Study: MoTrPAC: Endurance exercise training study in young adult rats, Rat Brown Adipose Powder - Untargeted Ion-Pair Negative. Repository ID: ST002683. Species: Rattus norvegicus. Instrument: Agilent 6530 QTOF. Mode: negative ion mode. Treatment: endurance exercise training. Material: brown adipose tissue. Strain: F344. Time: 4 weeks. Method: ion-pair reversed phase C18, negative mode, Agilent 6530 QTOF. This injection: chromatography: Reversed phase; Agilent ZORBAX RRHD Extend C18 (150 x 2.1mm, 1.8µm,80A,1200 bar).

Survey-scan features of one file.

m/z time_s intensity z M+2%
401.045 428 5.7e3 - -
374.992 428 5.2e3 - -
119.947 428 2.8e3 - -
644.037 429 1.2e4 1 -
782.059 429 1.0e4 - -
747.079 429 9.3e3 - -
1086.136 429 5.8e3 1 20
856.096 429 5.2e3 - -
178.018 429 4.2e3 - -
906.135 429 4.1e3 - -
418.967 429 3.8e3 - -
796.072 429 3.6e3 - -
969.184 429 3.4e3 1 -
802.020 429 3.4e3 - -
721.056 429 3.1e3 - -
491.056 429 2.8e3 - -
880.031 429 2.4e3 - -
774.094 430 1.1e4 1 -
698.078 430 7.7e3 - -
864.122 430 3.6e3 - -
832.099 430 3.3e3 - -
655.995 430 2.5e3 - -
673.595 430 2.3e3 - -
892.120 431 6.9e3 1 26
99.118 432 5.2e3 - -
408.012 432 4.2e3 - -
69.230 432 3.0e3 - -
99.311 432 2.6e3 - -
60.320 433 3.1e3 - -
60.268 433 2.8e3 - -
613.072 433 2.4e3 - -
356.059 434 4.9e3 - -
1012.630 435 9.6e3 2 -
559.027 435 4.3e3 - -
673.093 435 3.9e3 - -
922.130 435 3.6e3 - -
820.091 435 3.0e3 1 -
320.048 435 2.3e3 - -
943.625 435 2.3e3 2 -
720.053 436 1.1e4 1 35
1015.638 436 8.5e3 2 -
576.030 436 8.0e3 1 40
638.024 436 7.9e3 - -
954.615 436 6.5e3 2 -
1064.625 436 4.2e3 - -
700.075 436 3.9e3 - -
270.933 436 3.8e3 - -
418.970 436 3.7e3 - -
1023.623 436 3.7e3 2 -
856.098 436 3.3e3 - -
962.595 436 3.2e3 2 -
196.028 436 3.1e3 - -
766.088 436 2.8e3 - -
699.081 436 2.5e3 - -
730.086 436 2.5e3 - -
787.116 436 2.4e3 1 -
842.074 436 2.4e3 - -
951.606 436 2.3e3 2 -
782.061 437 9.8e3 1 11
726.043 437 4.4e3 1 -
603.049 437 4.1e3 - -
802.033 437 3.3e3 - -
119.948 438 3.9e3 - -
1108.116 438 3.1e3 - -
1023.102 439 4.2e3 - -
1127.091 439 3.5e3 - -
1029.118 439 3.3e3 1 -
1105.108 439 2.7e3 1 -
385.040 440 5.3e3 - -
219.979 440 5.0e3 - -
301.980 440 2.7e3 - -
507.977 440 2.5e3 - -
421.971 441 7.1e3 - -
420.019 441 6.5e3 - -
667.078 441 4.6e3 - -
442.003 441 3.6e3 - -
494.059 441 3.0e3 - -
383.985 441 2.9e3 1 -
582.076 441 2.8e3 - -
425.973 441 2.7e3 - -
523.999 441 2.4e3 - -
426.029 442 7.3e3 - -
344.027 442 5.5e3 - -
259.023 442 5.4e3 - -
502.016 442 5.0e3 - -
429.011 442 3.7e3 - -
437.985 442 3.0e3 - -
508.031 442 3.0e3 - -
480.034 442 2.8e3 - -
523.991 442 2.4e3 - -
305.024 443 6.2e3 - -
341.022 443 4.2e3 - -
176.989 443 3.2e3 - -
223.021 443 2.8e3 - -
434.952 443 2.8e3 - -
522.967 444 3.6e3 - -
282.959 444 3.4e3 - -
99.927 444 2.6e3 - -
520.990 444 2.5e3 - -
505.001 445 1.1e4 1 -
132.925 445 8.0e3 - -
387.028 445 7.8e3 1 -
463.013 445 7.8e3 1 -
398.983 445 7.2e3 1 -
498.985 445 6.1e3 - -
358.948 445 5.3e3 - -
440.963 445 4.4e3 - -
115.922 445 4.1e3 - -
334.978 445 2.9e3 - -
237.951 445 2.4e3 - -
514.982 445 2.4e3 - -
604.972 445 2.3e3 - -
340.996 446 9.9e3 1 -
143.992 446 5.9e3 - -
316.980 446 5.8e3 - -
440.969 446 4.1e3 - -
587.004 446 3.9e3 - -
580.987 446 3.9e3 - -
556.971 446 3.3e3 - -
469.030 446 3.3e3 - -
392.964 446 3.1e3 - -
347.012 446 2.9e3 - -
173.013 446 2.7e3 - -
540.969 446 2.4e3 1 71
416.983 447 4.5e3 - -
474.970 447 4.2e3 - -
516.957 447 3.9e3 1 62
700.119 447 3.9e3 - -
482.986 447 3.0e3 - -
117.929 447 2.7e3 - -
171.988 448 2.7e3 - -
511.016 448 2.5e3 - -
169.013 448 2.3e3 - -
349.010 449 2.8e3 - -
342.996 450 4.4e3 - -
187.981 450 4.2e3 - -
113.023 450 3.8e3 - -
425.000 450 3.7e3 - -
914.102 450 3.6e3 - -
556.988 450 2.8e3 - -
185.007 450 2.7e3 - -
376.988 450 2.5e3 - -
323.035 450 2.4e3 - -
75.009 450 2.4e3 - -
103.004 451 1.0e4 - -
600.974 451 4.4e3 - -
439.983 451 4.0e3 - -
189.008 451 3.7e3 - -
892.121 451 3.6e3 1 -
401.026 451 3.5e3 - -
502.988 451 3.3e3 - -
601.105 451 2.7e3 - -
622.976 451 2.6e3 - -
78.960 452 7.8e3 - -
607.003 452 6.4e3 - -
437.009 452 6.4e3 - -
328.937 452 6.1e3 - -
733.009 452 4.6e3 1 -
711.030 452 4.3e3 - -
465.004 452 3.5e3 - -
160.963 452 3.2e3 - -
211.002 452 3.0e3 - -
726.979 452 2.7e3 - -
534.980 452 2.5e3 - -
138.981 452 2.3e3 - -
320.092 453 1.0e4 1 -
580.128 453 7.8e3 1 -
413.082 453 4.4e3 - -
87.010 453 3.7e3 - -
584.992 453 2.8e3 - -
565.988 453 2.8e3 - -
452.979 453 2.7e3 - -
602.109 453 2.7e3 - -
625.161 453 2.6e3 - -
326.990 453 2.5e3 - -
393.018 454 5.6e3 - -
339.009 454 4.9e3 - -
236.948 454 4.8e3 - -
458.988 454 4.3e3 - -
348.970 454 4.3e3 - -
550.112 454 3.2e3 - -
342.075 454 2.8e3 - -
313.990 455 9.0e3 - -
490.988 455 6.3e3 - -
408.986 455 6.0e3 - -
497.003 455 5.1e3 - -
332.999 455 4.3e3 - -
254.965 455 3.9e3 - -
330.952 455 3.0e3 - -
432.113 455 2.7e3 - -
524.978 455 2.6e3 - -
395.993 455 2.6e3 - -
415.001 456 6.0e3 - -
572.989 456 3.9e3 - -
340.119 456 3.4e3 - -
654.990 456 2.6e3 - -
276.942 457 5.5e3 - -
473.032 457 3.6e3 - -
511.022 457 3.1e3 - -
215.186 457 2.6e3 - -
430.972 457 2.6e3 - -
382.012 457 2.4e3 - -
451.048 457 2.3e3 - -
143.992 458 6.2e3 - -
438.991 458 3.2e3 - -
292.989 458 3.1e3 - -
562.983 458 2.7e3 - -
218.007 458 2.7e3 - -
489.040 458 2.5e3 - -
221.030 458 2.5e3 - -
286.971 458 2.4e3 - -
199.023 458 2.3e3 - -
346.297 459 3.8e3 - -
301.982 459 2.5e3 - -
472.147 459 2.3e3 - -
100.934 460 4.7e3 - -
456.995 460 4.2e3 - -
400.985 460 3.9e3 - -
604.971 460 2.8e3 - -
258.991 460 2.3e3 - -
505.001 461 9.8e3 1 -
398.981 461 7.7e3 - -
387.025 461 6.3e3 - -
374.993 461 6.3e3 1 -
306.050 461 6.2e3 - -
498.984 461 5.7e3 1 -
296.185 461 4.9e3 1 -
440.964 461 4.7e3 - -
522.966 461 3.6e3 - -
469.028 461 3.4e3 - -
425.972 461 3.3e3 - -
119.948 461 3.2e3 - -
383.984 461 2.8e3 - -
545.014 461 2.6e3 - -
299.160 461 2.5e3 - -
318.974 461 2.3e3 - -
59.015 462 1.0e4 - -
378.099 462 7.2e3 1 -
480.986 462 6.1e3 - -
372.171 462 4.3e3 1 -
587.004 462 3.9e3 - -
390.144 462 3.8e3 - -
454.175 462 3.8e3 1 -
474.970 462 3.6e3 - -
176.989 462 3.6e3 - -
598.957 462 3.1e3 1 66
400.080 462 2.7e3 - -
556.971 462 2.7e3 - -
520.989 462 2.4e3 - -
464.987 462 2.4e3 - -
378.188 462 2.4e3 - -
340.994 463 1.1e4 1 -
463.012 463 8.3e3 - -
489.025 463 6.2e3 1 -
516.955 463 3.9e3 1 -
580.985 463 3.4e3 - -
347.011 463 3.3e3 - -
491.999 463 2.6e3 - -
407.019 464 1.1e4 1 -
409.993 464 6.1e3 1 -
651.037 464 5.8e3 1 28
629.054 464 5.7e3 - -
511.227 464 5.5e3 - -
673.020 464 3.9e3 - -
571.025 464 3.5e3 - -
555.035 464 3.3e3 - -
565.005 464 3.3e3 - -
223.020 464 3.2e3 - -
494.202 464 2.9e3 - -
538.994 464 2.9e3 - -
392.966 464 2.8e3 - -
577.014 464 2.7e3 - -
426.023 464 2.6e3 - -
540.971 464 2.5e3 - -
585.044 465 5.2e3 1 -
527.008 465 2.6e3 - -
563.060 465 2.5e3 - -
277.181 465 2.3e3 - -
344.000 466 7.6e3 - -
363.008 466 6.6e3 - -
438.995 466 5.0e3 1 -
445.009 466 4.6e3 - -
519.051 466 4.6e3 - -
356.994 466 3.5e3 - -
516.990 466 3.0e3 - -
495.012 466 2.3e3 - -
378.985 466 2.3e3 - -
341.022 467 7.8e3 - -
358.949 467 5.4e3 - -
417.009 467 2.9e3 - -
250.995 467 2.7e3 - -
429.020 468 7.3e3 - -
451.002 468 5.5e3 - -
219.978 468 4.6e3 - -
282.958 468 3.8e3 - -
364.961 468 2.7e3 - -
279.916 468 2.6e3 - -
512.969 468 2.6e3 - -
96.970 469 1.2e4 - -
168.991 469 8.2e3 - -
253.969 469 6.9e3 - -
200.955 469 5.6e3 - -
445.950 469 2.6e3 - -
360.972 470 8.8e3 - -
338.989 470 8.0e3 - -
268.916 471 4.0e3 - -
82.955 472 2.7e3 - -
511.991 472 2.4e3 - -
449.058 473 1.1e4 1 -
861.026 473 7.9e3 1 -
511.037 473 7.6e3 1 -
1185.059 473 5.1e3 1 23
553.048 473 4.8e3 1 -
481.018 473 4.7e3 1 -
211.002 473 3.2e3 - -
599.986 473 3.1e3 - -
706.991 473 3.1e3 1 -
442.985 473 2.8e3 - -
605.040 473 2.6e3 - -
855.008 473 2.5e3 1 -
443.939 473 2.3e3 - -
427.014 474 9.8e3 1 -
429.988 474 9.8e3 - -
386.024 474 8.8e3 - -
1163.078 474 7.9e3 1 -
1009.048 474 7.8e3 1 18
438.970 474 6.6e3 - -
691.027 474 4.9e3 - -
1031.028 474 4.2e3 1 24
767.021 474 3.8e3 1 -
789.004 474 3.1e3 - -
508.950 474 3.0e3 - -
1012.055 474 2.9e3 - -
524.982 474 2.9e3 - -
745.031 474 2.7e3 - -
483.992 474 2.6e3 - -
520.972 474 2.6e3 - -
754.023 475 1.1e4 1 12
423.969 475 9.3e3 - -
486.967 475 6.9e3 1 -
502.999 475 6.3e3 1 -
748.007 475 6.1e3 1 -
441.944 475 5.0e3 - -
280.023 475 4.3e3 - -
302.004 475 4.0e3 - -
505.974 475 3.7e3 - -
1100.042 475 3.5e3 1 -
769.989 475 3.2e3 - -
832.985 475 2.7e3 - -
1094.024 475 2.6e3 - -
768.970 475 2.6e3 - -
523.947 475 2.6e3 - -
527.961 475 2.5e3 - -
492.983 476 7.5e3 - -
509.017 476 2.9e3 - -
982.991 477 1.2e4 1 -
789.073 477 3.3e3 - -
577.962 477 2.4e3 - -
982.922 480 9.9e3 - -
1034.060 480 5.9e3 1 -
1056.041 480 4.4e3 - -
795.973 480 4.3e3 1 -
450.994 480 3.7e3 - -
1102.031 481 1.1e4 1 21
446.934 481 1.1e4 - -
517.001 481 6.9e3 1 -
434.041 481 5.6e3 1 -
1087.021 481 5.0e3 - -
447.950 481 4.9e3 - -
801.990 481 4.7e3 1 -
782.064 481 4.2e3 1 -
78.954 481 3.2e3 - -
532.009 481 3.1e3 - -
96.964 481 2.9e3 - -
780.121 481 2.3e3 - -
368.996 482 1.1e4 1 -
444.982 482 9.1e3 1 -
384.006 482 8.9e3 1 -
1117.040 482 8.5e3 - -
461.944 482 5.9e3 - -
810.982 482 5.1e3 1 -
718.059 482 4.8e3 - -
459.989 482 4.7e3 - -
1058.577 482 4.5e3 - -
1065.575 482 4.3e3 1 -
1069.061 482 3.6e3 2 -
1076.565 482 3.5e3 2 -
1073.581 482 3.1e3 - -
754.008 482 3.0e3 - -
607.028 482 2.8e3 - -
817.953 482 2.6e3 - -
1061.558 482 2.5e3 2 -
234.959 482 2.5e3 - -
697.084 483 9.4e3 1 -
979.948 483 6.2e3 1 -
817.999 483 3.3e3 - -
306.054 483 3.2e3 - -
510.944 483 3.0e3 - -
1084.066 483 2.6e3 2 -
903.046 483 2.6e3 2 -
